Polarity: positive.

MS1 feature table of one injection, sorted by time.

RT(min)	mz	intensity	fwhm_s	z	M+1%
16.77	707.485	1.8e1	4	-	-
16.77	141.966	1.3e1	5	-	-
16.77	112.020	1.3e1	5	-	-
16.77	610.503	1.1e1	6	-	-
16.78	401.284	4.5e1	8	-	-
16.78	487.353	2.4e1	3	-	-
16.78	700.686	2.3e1	3	-	-
16.79	602.561	4.1e1	9	-	-
16.79	217.106	3.8e1	15	-	-
16.79	635.620	3.3e1	3	-	-
16.79	534.504	3.0e1	4	-	-
16.79	718.710	2.8e1	8	-	-
16.79	129.987	1.3e1	9	-	-
16.79	588.545	4.5e1	10	-	-
16.79	607.591	4.2e1	6	-	-
16.79	415.287	3.8e1	10	-	-
16.79	560.503	3.0e1	8	-	-
16.79	547.492	3.0e1	15	-	-
16.79	656.619	2.9e1	4	-	-
16.79	617.567	2.7e1	8	-	-
16.79	537.518	2.5e1	3	-	-
16.79	803.551	2.1e1	5	-	-
16.79	543.433	1.7e1	4	-	-
16.79	557.476	1.7e1	5	-	-
16.79	147.928	1.1e1	8	-	-
16.80	548.516	5.0e1	12	-	-
16.80	565.547	3.3e1	4	-	-
16.80	719.541	2.1e1	5	-	-
16.80	598.634	1.4e1	4	-	-
16.81	601.524	2.7e1	4	-	-
16.81	532.483	2.4e1	8	-	-
16.81	544.489	1.8e1	6	-	-
16.82	708.711	2.6e1	5	-	-
16.82	670.613	2.5e1	9	-	-
16.82	706.707	2.0e1	4	-	-
16.82	250.175	1.5e1	5	-	-
16.82	112.082	1.2e1	4	-	-
16.83	536.514	4.5e1	7	-	-
16.83	688.675	3.0e1	3	-	-
16.83	443.334	2.8e1	18	-	-
16.83	111.019	2.8e1	6	-	-
16.83	663.654	2.6e1	8	-	-
16.83	509.477	2.5e1	3	-	-
16.83	698.635	2.4e1	9	-	-
16.83	553.538	2.1e1	4	-	-
16.83	693.463	7.6e0	5	-	-
16.84	536.504	5.1e1	8	-	-
16.84	570.478	2.9e1	8	-	-
16.84	261.136	2.5e1	7	-	-
16.84	700.637	2.2e1	5	-	-
16.84	685.624	1.8e1	5	-	-
16.84	547.484	3.9e1	4	-	-
16.84	531.423	2.8e1	5	-	-
16.84	399.303	2.7e1	3	-	-
16.84	603.564	2.7e1	4	-	-
16.84	512.517	2.4e1	7	-	-
16.84	518.466	2.3e1	5	-	-
16.84	468.387	1.6e1	3	-	-
16.85	619.582	3.3e1	5	-	-
16.85	445.314	2.9e1	3	-	-
16.85	605.400	2.8e1	4	-	-
16.85	539.532	2.4e1	4	-	-
16.85	215.122	1.1e1	5	-	-
16.85	500.509	9.1e0	6	-	-
16.85	540.430	8.1e0	4	-	-
16.85	544.101	8.1e0	4	-	-
16.86	666.684	3.3e1	5	-	-
16.86	586.530	3.3e1	7	-	-
16.86	573.498	3.2e1	4	-	-
16.86	520.483	3.0e1	6	-	-
16.86	663.458	2.0e1	4	-	-
16.86	751.514	1.7e1	3	-	-
16.86	732.727	1.2e1	4	-	-
16.87	526.519	3.9e1	5	-	-
16.87	523.497	2.6e1	10	-	-
16.87	657.604	2.4e1	7	-	-
16.87	596.481	9.1e0	5	-	-
16.88	554.557	4.9e1	18	-	-
16.88	102.090	1.9e1	5	-	-
16.88	654.574	1.7e1	5	-	-
16.89	676.662	4.3e1	5	-	-
16.89	385.291	3.8e1	16	-	-
16.89	355.284	2.1e1	7	-	-
16.89	764.525	1.7e1	4	-	-
16.89	626.548	1.5e1	4	-	-
16.89	446.329	1.4e1	6	-	-
16.89	744.724	1.3e1	5	-	-
16.90	313.233	3.8e1	7	-	-
16.90	535.488	3.3e1	4	-	-
16.90	587.519	2.5e1	7	-	-
16.90	712.650	2.2e1	6	-	-
16.90	583.478	1.4e1	5	-	-
16.90	525.513	2.1e1	7	-	-
16.90	129.989	1.8e1	6	-	-
16.90	703.530	1.7e1	3	-	-
16.90	124.086	1.3e1	9	-	-
16.90	716.707	1.3e1	5	-	-
16.90	158.968	9.1e0	9	-	-
16.91	624.645	4.7e1	9	-	-
16.91	626.639	2.4e1	5	-	-
16.91	492.437	1.6e1	5	-	-
16.91	457.345	1.4e1	4	-	-
16.92	616.576	3.9e1	14	-	-
16.92	522.486	3.8e1	7	-	-
16.92	563.528	3.2e1	3	-	-
16.92	555.558	2.9e1	7	-	-
16.92	533.466	2.9e1	7	-	-
16.92	671.630	1.9e1	4	-	-
16.92	668.587	1.8e1	6	-	-
16.92	679.681	1.7e1	5	-	-
16.92	516.435	1.4e1	6	-	-
16.93	401.289	4.2e1	5	-	-
16.93	591.557	3.4e1	6	-	-
16.93	480.451	1.8e1	4	-	-
16.93	569.465	1.3e1	5	-	-
16.94	630.586	4.6e1	6	-	-
16.94	686.644	2.5e1	3	-	-
16.94	392.295	2.0e1	3	-	-
16.94	556.573	1.8e1	4	-	-
16.94	611.511	1.4e1	6	-	-
16.95	614.545	3.2e1	5	-	-
16.95	601.519	3.1e1	4	-	-
16.95	704.692	3.1e1	4	-	-
16.95	702.692	2.6e1	9	-	-
16.95	651.654	2.5e1	3	-	-
16.95	586.522	2.4e1	8	-	-
16.95	667.705	1.8e1	4	-	-
16.95	542.440	1.6e1	3	-	-
16.95	552.534	5.1e1	6	-	-
16.95	357.263	4.3e1	16	-	-
16.95	548.502	3.9e1	11	-	-
16.95	385.299	3.5e1	4	-	-
16.95	399.309	3.3e1	7	-	-
16.95	102.127	3.2e1	24	-	-
16.95	273.163	3.1e1	8	-	-
16.95	496.475	2.7e1	4	-	-
16.96	674.645	4.3e1	7	-	-
16.96	642.583	3.4e1	7	-	-
16.96	628.564	3.0e1	7	-	-
16.96	703.684	1.6e1	5	-	-
16.96	575.420	1.6e1	4	-	-
16.96	141.956	1.1e1	4	-	-
16.97	575.393	2.0e1	5	-	-
16.98	651.664	2.8e1	3	-	-
16.98	716.685	1.8e1	4	-	-
16.99	574.531	4.0e1	10	-	-
17.00	533.372	1.5e1	5	-	-
17.01	484.382	2.1e1	6	-	-
17.01	284.182	4.9e1	4	-	-
17.01	697.655	3.9e1	3	-	-
17.01	175.145	2.3e1	3	-	-
17.01	691.507	1.7e1	4	-	-
17.01	715.175	1.4e1	6	-	-
17.01	226.959	1.1e1	5	-	-
17.02	526.527	4.1e1	4	-	-
17.02	685.444	3.8e1	5	-	-
17.02	407.323	2.8e1	4	-	-
17.02	543.447	2.7e1	12	-	-
17.02	747.566	2.0e1	5	-	-
17.02	485.373	1.8e1	6	-	-
17.03	600.532	4.2e1	6	-	-
17.03	429.311	3.9e1	5	-	-
17.03	589.538	3.6e1	9	-	-
17.03	702.681	3.4e1	3	-	-
17.03	570.476	3.1e1	6	-	-
17.03	557.472	2.5e1	4	-	-
17.03	380.335	2.0e1	4	-	-
17.03	750.539	1.4e1	4	-	-
17.04	571.497	3.7e1	4	-	-
17.04	696.631	2.7e1	4	-	-
17.04	643.590	2.5e1	4	-	-
17.04	712.654	2.2e1	10	-	-
17.04	457.321	2.0e1	5	-	-
17.04	726.702	1.8e1	5	-	-
17.05	574.524	5.0e1	8	-	-
17.05	672.636	4.8e1	6	-	-
17.05	445.320	4.4e1	9	-	-
17.05	649.641	3.6e1	4	-	-
17.05	692.694	3.6e1	4	-	-
17.05	543.456	2.5e1	6	-	-
17.05	556.467	1.8e1	5	-	-
17.05	674.501	1.1e1	6	-	-
17.06	630.593	5.0e1	6	-	-
17.06	357.257	4.4e1	2	-	-
17.06	445.311	3.7e1	14	-	-
17.06	601.545	3.6e1	3	-	-
17.06	627.550	2.8e1	6	-	-
17.06	273.164	2.3e1	4	-	-
17.06	565.537	4.8e1	12	-	-
17.06	551.519	4.7e1	6	-	-
17.06	487.373	3.8e1	6	-	-
17.06	521.489	2.5e1	6	-	-
17.06	556.582	1.9e1	3	-	-
17.06	408.353	1.7e1	4	-	-
17.07	658.606	5.1e1	6	-	-
17.07	679.677	3.2e1	4	-	-
17.07	647.611	3.1e1	4	-	-
17.07	438.391	1.7e1	4	-	-
17.07	105.956	1.1e1	8	-	-
17.08	524.521	4.3e1	3	-	-
17.08	607.599	4.0e1	6	-	-
17.08	146.977	3.7e1	6	-	-
17.08	532.477	3.4e1	8	-	-
17.08	531.457	3.2e1	3	-	-
17.08	265.964	2.3e1	6	-	-
17.08	393.298	2.3e1	7	-	-
17.08	530.464	2.0e1	6	-	-
17.09	652.657	5.1e1	7	-	-
17.09	553.539	4.5e1	11	-	-
17.09	690.680	4.3e1	16	-	-
17.09	385.290	4.1e1	10	-	-
17.09	546.491	4.0e1	9	-	-
17.09	656.604	3.6e1	5	-	-
17.09	680.696	3.0e1	8	-	-
17.09	544.484	2.7e1	5	-	-
17.10	565.548	4.9e1	16	-	-
17.10	589.532	3.8e1	7	-	-
17.10	537.510	3.8e1	8	-	-
17.10	688.666	3.8e1	8	-	-
17.10	520.480	3.7e1	4	-	-
17.10	572.502	3.5e1	6	-	-
17.11	560.506	4.6e1	10	-	-
17.11	546.507	3.7e1	5	-	-
17.11	573.505	3.1e1	6	-	-
17.11	494.474	3.0e1	9	-	-
17.11	584.498	2.6e1	12	-	-
17.11	734.764	2.2e1	3	-	-
17.11	693.702	2.2e1	3	-	-
17.11	410.359	1.2e1	3	-	-
17.12	605.586	4.5e1	5	-	-
17.12	523.490	4.1e1	7	-	-
17.12	686.642	3.8e1	9	-	-
17.12	633.612	3.4e1	4	-	-
17.12	555.572	2.8e1	3	-	-
17.12	512.520	2.8e1	4	-	-
17.12	491.426	2.3e1	4	-	-
17.12	756.710	1.7e1	5	-	-
17.12	577.538	4.9e1	7	-	-
17.12	401.286	4.6e1	10	-	-
17.12	649.618	4.5e1	5	-	-
17.12	704.702	3.6e1	16	-	-
17.12	496.476	3.4e1	6	-	-
17.12	103.957	2.4e1	24	-	-
17.12	697.634	1.8e1	4	-	-
17.12	734.541	1.5e1	3	-	-
17.13	593.577	4.8e1	9	-	-
17.13	313.231	3.3e1	10	-	-
17.13	645.608	2.8e1	12	-	-
17.13	525.509	2.6e1	5	-	-
17.13	492.449	2.4e1	11	-	-
17.13	490.416	1.6e1	3	-	-
17.13	183.191	1.0e1	6	-	-
17.14	647.621	4.4e1	7	-	-
17.14	551.527	4.2e1	8	-	-
17.14	569.568	3.7e1	4	-	-
17.14	533.469	2.4e1	4	-	-
17.14	102.089	2.4e1	16	-	-
17.14	543.449	2.2e1	3	-	-
17.15	579.561	5.0e1	5	-	-
17.15	443.329	4.3e1	11	-	-
17.15	549.501	3.3e1	4	-	-
17.15	415.303	3.1e1	11	-	-
17.15	528.544	1.8e1	6	-	-
17.15	735.507	1.7e1	4	-	-
17.15	366.317	1.0e1	3	-	-
17.16	560.513	4.9e1	2	-	-
17.16	526.528	3.6e1	3	-	-
17.16	547.492	3.3e1	4	-	-
17.16	714.693	3.0e1	4	-	-
17.16	542.549	2.3e1	3	-	-
17.16	619.444	2.2e1	3	-	-
17.16	265.960	1.9e1	5	-	-
17.16	504.451	1.9e1	3	-	-
17.16	136.023	1.6e1	3	-	-
17.16	495.451	1.5e1	5	-	-
17.16	170.090	1.2e1	5	-	-
17.17	628.562	4.8e1	4	-	-
17.17	644.602	4.8e1	9	-	-
17.17	561.499	4.1e1	6	-	-
17.17	586.536	3.4e1	5	-	-
17.17	661.639	3.1e1	4	-	-
17.17	694.724	2.3e1	5	-	-
17.17	438.388	1.6e1	4	-	-
17.17	533.357	1.5e1	6	-	-
17.17	577.545	3.8e1	7	-	-
17.17	617.565	3.5e1	7	-	-
17.17	585.497	2.4e1	3	-	-
17.17	261.127	1.8e1	5	-	-
17.18	656.607	4.3e1	3	-	-
17.18	686.656	4.2e1	6	-	-
17.18	575.405	2.1e1	5	-	-
17.18	738.514	1.8e1	4	-	-
17.18	158.965	1.6e1	4	-	-
17.18	327.232	1.6e1	5	-	-
17.18	726.694	1.5e1	7	-	-
17.19	1348.892	3.0e1	3	1	57
17.19	721.504	2.9e1	7	-	-
17.19	371.270	2.6e1	14	-	-
17.19	703.694	1.9e1	5	-	-
17.19	758.724	1.8e1	5	-	-
17.19	1103.743	1.4e1	6	-	-
17.19	111.019	1.4e1	4	-	-
17.19	721.723	1.3e1	4	-	-
17.20	593.557	5.1e1	4	-	-
17.20	581.575	4.8e1	12	-	-
17.20	1348.863	3.0e1	5	-	-
17.20	749.559	2.8e1	5	-	-
17.20	734.519	2.3e1	2	-	-
17.20	681.717	1.8e1	8	-	-
17.20	442.296	1.5e1	4	-	-
17.21	844.638	4.8e1	4	-	-
17.21	586.525	3.9e1	9	-	-
17.21	313.239	3.1e1	4	-	-
17.21	518.453	2.6e1	10	-	-
17.21	728.692	2.3e1	7	-	-
17.21	494.463	2.1e1	5	-	-
17.21	124.087	1.3e1	7	-	-
17.22	401.293	4.7e1	5	-	-
17.22	522.493	4.6e1	4	-	-
17.22	540.550	4.5e1	5	-	-
17.22	642.597	3.9e1	7	-	-
17.22	649.644	3.6e1	6	-	-
17.22	684.649	3.1e1	7	-	-
17.22	406.330	2.6e1	9	-	-
17.22	657.591	2.4e1	5	-	-
17.22	730.696	2.2e1	5	-	-
17.22	627.556	2.2e1	4	-	-
17.22	528.428	2.0e1	4	-	-
17.22	577.403	1.8e1	4	-	-
17.23	546.500	3.8e1	8	-	-
17.23	355.282	3.4e1	11	-	-
17.23	677.670	3.3e1	7	-	-
17.23	523.500	3.1e1	5	-	-
17.23	509.483	3.0e1	9	-	-
17.23	767.541	1.6e1	6	-	-
17.23	491.427	1.6e1	3	-	-
17.23	305.156	1.1e1	4	-	-
17.23	574.525	5.2e1	22	-	-
17.23	563.534	3.8e1	5	-	-
17.23	678.689	3.8e1	2	-	-
17.23	651.666	3.4e1	13	-	-
17.23	691.689	2.8e1	6	-	-
17.23	226.952	2.1e1	8	-	-
17.23	613.543	1.9e1	3	-	-
17.24	605.570	5.1e1	6	-	-
17.24	549.508	4.7e1	17	-	-
17.24	637.647	3.8e1	5	-	-
17.24	570.590	3.5e1	10	-	-
17.24	573.498	3.4e1	5	-	-
17.24	696.647	2.6e1	5	-	-
17.24	643.577	2.2e1	4	-	-
17.24	669.605	1.7e1	3	-	-
17.25	666.654	4.6e1	5	-	-
17.25	652.665	4.1e1	3	-	-
17.25	587.519	3.8e1	19	-	-
17.25	625.637	3.1e1	7	-	-
17.25	421.332	3.0e1	10	-	-
17.25	527.517	2.6e1	6	-	-
17.25	698.656	2.5e1	5	-	-
17.25	408.357	2.1e1	5	-	-
17.25	438.372	1.8e1	6	-	-
17.25	493.460	1.3e1	5	-	-
17.26	487.365	4.4e1	10	-	-
17.26	705.530	3.5e1	7	-	-
17.26	570.470	3.1e1	7	-	-
17.26	530.441	1.4e1	5	-	-
17.27	638.659	5.0e1	3	-	-
17.27	569.582	3.4e1	8	-	-
17.27	380.329	1.6e1	4	-	-
17.28	526.525	5.1e1	7	-	-
17.28	591.562	4.7e1	17	-	-
17.28	647.610	4.2e1	4	-	-
17.28	661.631	3.3e1	4	-	-
17.28	468.419	2.9e1	5	-	-
17.28	355.272	2.5e1	4	-	-
17.28	685.202	2.0e1	8	-	-
17.28	459.350	1.9e1	3	-	-
17.28	757.723	1.6e1	5	-	-
17.28	158.961	1.5e1	2	-	-
17.28	460.348	1.4e1	6	-	-
17.28	540.535	5.2e1	6	-	-
17.28	670.608	3.9e1	9	-	-
17.28	419.324	3.9e1	7	-	-
17.28	520.481	3.6e1	9	-	-
17.28	496.480	3.3e1	7	-	-
17.28	645.602	3.1e1	5	-	-
17.28	523.492	2.7e1	4	-	-
17.28	518.466	2.6e1	4	-	-
17.28	129.988	2.5e1	16	-	-
17.29	702.677	4.5e1	5	-	-
17.29	689.640	3.0e1	4	-	-
17.29	686.189	1.9e1	5	-	-
17.30	623.631	4.6e1	3	-	-
17.30	544.470	3.0e1	4	-	-
17.30	712.669	2.0e1	3	-	-
17.30	111.018	1.7e1	3	-	-
17.30	136.019	1.4e1	4	-	-
17.31	567.564	4.1e1	7	-	-
17.31	539.530	3.7e1	10	-	-
17.31	429.308	3.6e1	7	-	-
